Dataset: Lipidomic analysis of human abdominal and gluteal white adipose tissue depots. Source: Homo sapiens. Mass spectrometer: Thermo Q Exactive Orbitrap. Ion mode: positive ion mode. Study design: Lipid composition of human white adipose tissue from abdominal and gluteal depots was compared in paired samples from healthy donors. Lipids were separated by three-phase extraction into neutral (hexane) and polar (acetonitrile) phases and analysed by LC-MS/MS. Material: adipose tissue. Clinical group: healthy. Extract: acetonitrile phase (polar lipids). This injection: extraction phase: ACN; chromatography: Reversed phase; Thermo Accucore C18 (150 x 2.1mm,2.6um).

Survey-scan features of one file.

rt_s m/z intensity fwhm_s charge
646 853.4687 2.2e5 13 -
646 383.3161 1.8e5 16 -
646 730.5397 1.6e5 13 -
646 502.2941 1.6e5 11 -
646 615.9570 1.1e5 16 -
646 304.1546 1.1e5 72 -
646 571.4615 9.9e4 27 -
646 950.8009 8.7e4 27 -
649 856.5847 4.8e5 13 1
649 904.4664 3.1e5 13 1
649 856.5077 2.9e5 19 1
649 1075.7135 1.6e5 13 -
649 924.4954 1.5e5 40 -
649 460.3642 1.3e5 213 -
649 390.3220 8.9e4 51 -
649 513.4199 8.4e4 32 -
652 806.6054 1.5e5 32 -
652 654.5673 1.2e5 43 -
654 547.4729 2.1e5 11 -
654 488.8732 1.1e5 13 -
657 582.5110 3.4e5 21 -
657 447.9047 1.8e5 13 -
657 603.4389 1.2e5 16 -
657 417.3015 1.1e5 13 -
657 556.8604 8.4e4 19 -
660 770.5118 4.1e5 8 -
660 613.4813 3.1e5 13 -
660 608.5254 2.8e5 19 1
660 533.4555 2.4e5 35 -
660 415.2730 1.3e5 11 -
660 351.0996 1.2e5 13 -
660 368.8832 1.2e5 11 -
660 267.1721 8.1e4 11 -
662 812.4794 4.1e5 11 -
662 834.5591 3.6e5 13 -
662 838.6279 3.6e5 29 -
662 725.5594 3.4e5 51 -
662 682.3655 1.4e5 132 -
662 430.3769 1.2e5 21 -
662 337.2740 1.2e5 11 -
662 552.1982 1.0e5 16 -
662 252.1892 9.6e4 452 -
662 483.3417 7.6e4 21 -
665 779.5767 3.4e5 19 -
665 730.5393 2.9e5 11 1
665 800.0784 1.3e5 21 -
668 785.0863 5.0e5 13 -
668 1074.3080 4.7e5 8 -
668 1073.3107 4.2e5 11 -
668 893.5626 3.7e5 13 -
668 775.0726 3.4e5 13 -
668 787.0712 2.5e5 11 -
668 774.0634 1.9e5 16 -
668 721.6467 1.9e5 19 -
668 598.5049 1.6e5 16 -
670 550.2181 5.2e5 13 1
670 986.5289 4.6e5 16 1
670 817.0623 4.0e5 13 -
670 880.5372 2.5e5 19 -
670 902.5188 2.4e5 19 -
670 935.5306 1.7e5 24 -
670 779.0807 1.4e5 11 -
670 659.4824 1.2e5 67 -
670 925.5033 1.2e5 11 -
670 1003.5202 9.5e4 27 -
673 634.5413 5.0e5 11 -
673 759.0736 4.5e5 11 -
673 848.5581 4.3e5 16 1
673 760.6997 4.2e5 13 -
673 782.4925 3.6e5 13 -
673 795.0690 2.9e5 19 -
673 783.6367 2.9e5 29 1
673 639.4972 2.6e5 21 -
673 908.5154 2.3e5 16 -
673 760.7191 2.0e5 16 -
673 782.0588 2.0e5 13 -
673 760.7391 1.8e5 13 -
673 1054.5206 1.7e5 16 -
673 890.5419 1.5e5 11 -
673 750.6016 1.3e5 13 -
673 505.3910 1.1e5 21 -
676 917.5619 2.4e5 11 -
676 892.5277 2.3e5 16 -
676 858.5991 2.1e5 27 1
676 540.3949 1.1e5 11 -
678 809.6506 4.9e5 29 -
678 735.6429 2.0e5 11 -
678 546.4563 1.8e5 11 -
678 735.5066 1.7e5 13 -
681 586.5026 1.3e5 11 -
681 593.4432 1.3e5 226 -
681 831.6336 1.1e5 19 -
681 328.2487 1.0e5 1268 -
684 782.6030 5.0e5 16 -
684 300.2024 9.3e4 48 -
686 736.5262 1.4e5 11 -
686 439.3158 1.3e5 167 -
689 779.6067 5.3e5 13 -
689 762.5031 3.8e5 13 -
689 706.5757 3.4e5 19 1
689 786.4837 2.0e5 16 -
689 1012.5426 2.0e5 24 -
689 613.4810 2.0e5 16 -
689 804.5847 1.4e5 13 -
689 637.4692 1.2e5 226 2
689 255.1596 1.1e5 124 -
692 880.5070 3.4e5 11 1
692 688.5270 2.2e5 21 -
692 820.5790 2.1e5 11 2
692 928.5344 2.0e5 13 -
692 783.6082 2.0e5 27 -
692 948.4925 1.8e5 11 -
692 655.3372 1.5e5 147 -
692 906.5520 1.4e5 19 -
692 840.5914 1.2e5 11 -
692 1080.5319 1.1e5 13 -
694 550.6299 1.4e5 43 -
694 692.5212 1.3e5 11 -
694 251.0007 7.8e4 19 -
697 686.5595 1.8e5 24 -
697 376.3066 1.4e5 591 -
700 663.4961 1.9e5 11 -
700 430.3774 1.2e5 11 -
700 349.0605 8.1e4 27 -
702 774.5451 4.6e5 16 1
705 796.5265 2.2e5 16 -
705 591.4611 1.6e5 11 -
705 586.5046 1.6e5 13 -
705 537.3573 1.4e5 132 -
705 294.2410 1.0e5 121 -
705 375.3226 8.0e4 157 -
705 268.1995 7.5e4 27 -
705 628.5007 6.9e4 21 -
708 844.6076 2.9e5 16 1
708 856.5078 2.8e5 13 -
708 924.4944 2.2e5 13 -
708 820.5254 2.0e5 11 -
708 846.4764 1.1e5 11 -
710 772.5423 1.7e5 27 -
710 369.4294 1.1e5 313 -
710 659.4823 1.1e5 32 -
710 400.1823 8.7e4 226 -
710 640.3919 8.5e4 29 -
710 354.8951 8.2e4 19 -
713 822.6368 2.6e5 37 -
713 884.5728 9.0e4 11 -
716 834.5603 4.0e5 16 1
716 575.4926 3.0e5 13 -
716 744.5215 2.6e5 24 -
716 568.5793 2.0e5 11 -
716 797.6556 1.5e5 35 1
716 902.5498 1.1e5 13 -
716 439.1510 9.7e4 24 -
716 417.3468 8.3e4 27 -
716 838.7491 6.7e4 21 -
716 314.2777 6.1e4 16 -
718 824.6174 2.7e5 19 1
718 385.2107 1.4e5 312 -
718 505.8652 9.4e4 29 -
718 290.8670 9.2e4 32 -
718 459.3033 8.7e4 62 -
718 504.8604 8.1e4 13 -
718 385.1545 7.8e4 27 -
718 358.8544 7.7e4 27 -
718 261.0930 7.1e4 24 -
721 308.2800 7.5e4 59 -
721 527.4050 7.4e4 51 -
721 651.8675 7.0e4 24 -
724 733.6231 3.1e5 19 1
724 670.5639 1.5e5 45 -
724 808.5476 1.5e5 11 -
724 624.8480 1.3e5 27 -
724 410.8573 8.7e4 29 -
724 369.8883 8.4e4 29 -
724 593.9451 6.4e4 21 -
726 1146.3295 3.1e5 11 1
726 675.5192 2.0e5 24 -
726 660.5577 1.3e5 13 -
726 824.7714 7.7e4 29 -
726 692.8336 6.9e4 27 -
729 665.5133 1.9e5 13 -
729 279.1806 6.9e4 70 -
732 745.6240 5.6e5 11 -
732 717.3883 5.1e5 13 1
732 584.5265 3.9e5 13 1
732 659.2878 2.0e5 136 -
732 836.5752 1.4e5 13 -
732 429.3740 9.7e4 21 -
732 565.3886 9.3e4 24 -
732 791.5666 8.8e4 19 -
732 253.1804 7.9e4 40 -
734 453.4426 4.5e5 11 -
734 932.4988 3.6e5 11 1
734 814.4966 3.0e5 13 -
734 744.1719 2.9e5 16 1
734 800.5592 2.6e5 19 1
734 365.2782 2.3e5 19 -
734 881.5019 2.2e5 13 -
734 854.4823 2.1e5 13 -
734 696.6521 1.8e5 16 -
734 1000.4879 1.6e5 13 -
734 860.5740 1.5e5 11 -
734 882.4843 1.4e5 11 -
734 823.6399 1.3e5 35 -
734 339.2898 1.2e5 202 -
734 922.4712 1.2e5 11 -
734 696.5805 1.2e5 35 -
734 476.3301 1.2e5 175 -
734 916.4749 1.1e5 11 -
734 363.2286 8.7e4 140 -
734 257.1000 6.8e4 35 -
734 640.8962 6.2e4 35 -
737 601.5244 2.0e5 32 -
737 522.3856 1.8e5 105 -
737 772.5440 1.1e5 13 -
737 684.5788 1.1e5 51 -
737 372.1368 9.3e4 547 -
737 363.2937 9.2e4 129 -
737 371.3276 6.7e4 24 -
740 437.3469 3.3e5 353 -
740 676.5285 2.6e5 13 -
740 657.4881 1.8e5 11 -
740 352.2467 1.3e5 401 -
742 700.5754 1.2e5 37 -
745 732.5918 2.7e5 22 1
745 408.2310 9.1e4 329 -
745 640.3939 8.4e4 27 -
745 337.2357 7.2e4 13 -
745 483.6477 7.1e4 16 -
748 796.5864 4.5e5 14 1
748 631.4712 2.7e5 11 -
748 575.5059 1.4e5 11 -
748 337.2744 9.1e4 11 -
748 837.6207 6.9e4 35 -
750 605.4769 5.3e5 27 1
750 600.5213 5.2e5 35 -
750 840.5113 3.3e5 14 -
750 626.5373 2.8e5 19 1
750 631.4927 2.3e5 16 -
750 908.4994 1.8e5 11 -
750 621.4515 1.5e5 19 -
750 464.3751 1.2e5 116 -
750 261.0930 6.9e4 87 -
750 359.2056 6.8e4 30 -
750 521.9934 6.3e4 24 -
753 939.7640 5.3e5 11 1
753 935.8128 1.2e5 11 -
756 901.6379 1.1e5 19 -
756 738.5428 9.1e4 11 -
756 306.8523 7.0e4 30 -
759 968.7117 4.4e5 14 1
759 913.7476 2.4e5 14 -
759 840.6447 1.1e5 16 -
759 315.2537 6.5e4 19 -
759 270.2149 6.1e4 35 -
761 772.5879 1.7e5 14 1
761 946.5754 1.6e5 19 1
761 454.2936 1.0e5 1279 -
761 372.0669 8.0e4 60 -
764 778.5765 4.0e5 14 1
764 788.5421 3.4e5 19 1
764 788.5579 3.2e5 30 -
764 826.5737 1.9e5 16 -
764 895.5776 1.6e5 19 -
764 868.5571 1.4e5 13 -
764 1014.5629 1.0e5 11 -
764 424.8981 9.1e4 388 -
764 848.7710 8.6e4 52 -
764 378.9011 7.8e4 11 -
767 689.5346 1.4e5 54 -
767 502.4115 7.4e4 420 -
770 776.5576 3.2e5 13 -
770 798.5396 1.5e5 13 -
770 324.2176 1.3e5 575 -
770 852.5704 7.5e4 11 -
770 637.9709 6.9e4 33 -
770 253.1805 6.7e4 65 -
772 922.2919 4.9e5 11 1
772 799.6399 9.3e4 14 -
772 306.2432 6.7e4 84 -
775 631.5767 1.3e5 11 -
775 945.7090 9.5e4 22 -
775 738.6234 6.9e4 14 -
775 298.2463 6.8e4 43 -
775 257.1001 6.6e4 68 -
778 716.5605 5.1e5 16 1
778 858.5223 2.6e5 11 -
778 849.6080 1.3e5 19 -
778 943.6115 9.5e4 13 -
778 362.2908 7.3e4 62 -
778 615.9584 7.2e4 52 -
778 360.1514 6.8e4 52 -
778 401.2184 6.0e4 41 -
781 918.6966 4.4e5 13 1
781 875.6244 2.5e5 19 1
781 709.8268 7.0e4 43 -
783 619.4923 1.6e5 19 -
783 720.5546 9.7e4 11 -
786 714.5899 1.7e5 16 -
786 614.5365 1.3e5 46 -
786 315.2537 6.3e4 16 -
786 376.2706 5.3e4 19 -
789 475.4160 3.0e5 16 -
789 776.6180 2.3e5 21 1
789 419.3530 1.3e5 13 -
789 714.4710 9.7e4 371 -
789 312.2536 8.3e4 575 -
789 892.7972 8.3e4 79 -
789 385.8738 6.8e4 114 -
789 514.8774 6.5e4 27 -
789 836.7345 6.2e4 30 -
791 802.5737 1.8e5 11 -
791 773.5502 6.3e4 98 -
794 831.6974 2.5e5 19 1
794 821.6535 1.2e5 13 -
794 459.3033 6.1e4 43 -
794 520.5105 6.0e4 38 -
797 368.8836 1.7e5 473 -
797 825.6895 1.5e5 24 1
797 504.8613 1.1e5 358 -
797 356.9104 8.0e4 385 -
797 572.8487 6.7e4 100 -
799 896.7149 2.0e5 11 -
799 901.6712 1.8e5 11 -
799 358.8548 1.0e5 404 -
799 492.8857 5.9e4 33 -
799 427.8477 5.9e4 30 -
799 328.2572 5.5e4 24 -
802 436.8720 1.5e5 438 -
802 850.6715 1.1e5 24 -
805 986.7239 4.1e5 14 1
805 846.6243 2.7e5 19 1
805 756.5925 2.0e5 19 -
805 868.6060 9.5e4 14 -
805 822.6386 6.8e4 11 -
808 742.6208 7.6e4 11 -
808 521.9939 6.6e4 11 -
808 615.4881 5.9e4 22 -
810 603.5234 4.1e5 14 1
810 802.6338 2.6e5 22 1
810 818.1907 1.8e5 16 1
810 756.6362 1.4e5 22 -
810 306.8525 7.1e4 73 -
810 439.8731 5.6e4 27 -
813 596.6108 1.9e5 11 -
813 698.5944 1.5e5 84 -
813 330.0093 5.6e4 33 -
816 1108.7751 4.3e5 14 1
816 1130.7576 2.0e5 11 -
816 662.5735 1.8e5 11 -
816 667.5294 1.7e5 11 -
816 772.5451 1.5e5 454 -
816 782.6536 8.4e4 22 -
816 505.3913 6.0e4 97 -
816 363.2533 5.6e4 33 -
819 780.5919 5.6e5 14 1
819 962.7234 2.2e5 11 -
819 577.5200 1.3e5 11 -
819 409.2727 6.3e4 27 -
819 637.9719 5.6e4 19 -
821 795.6395 2.8e5 16 1
821 842.5277 1.7e5 11 -
821 805.6811 1.3e5 16 1
821 824.6558 9.5e4 46 -
821 527.4055 6.5e4 208 -
824 821.6526 4.5e5 22 1
824 521.9937 7.0e4 32 -
827 591.4976 3.4e5 14 -
827 654.5691 1.7e5 57 1
827 659.5249 1.2e5 19 -
827 299.0625 1.2e5 11 -
829 628.5529 4.8e5 30 1
829 633.5087 3.2e5 24 1
829 704.5561 1.3e5 22 -
829 359.2056 6.5e4 275 -
829 657.5875 6.3e4 38 -
829 551.5046 6.3e4 70 -
829 724.9683 5.7e4 24 -
829 300.2177 5.6e4 25 -
832 774.6334 3.8e5 46 1
832 996.3124 2.6e5 11 1
832 816.5703 7.8e4 459 -
832 371.1021 5.7e4 22 -
835 757.5959 1.0e5 46 -
835 317.8863 7.8e4 273 -
835 432.3331 5.8e4 41 -
835 283.2271 5.0e4 22 -
837 748.6230 2.7e5 24 1
837 903.6563 2.5e5 21 1
837 971.6468 1.1e5 16 -
837 839.6831 8.3e4 11 -
837 363.2941 6.0e4 247 -
837 640.3947 5.7e4 24 -
840 946.7230 4.4e5 13 1
840 813.6081 8.9e4 16 -
840 492.8857 5.7e4 24 -
840 348.9910 5.4e4 24 -
843 646.6154 4.6e5 11 1
843 668.5976 4.4e5 11 1
843 968.7040 1.5e5 11 -
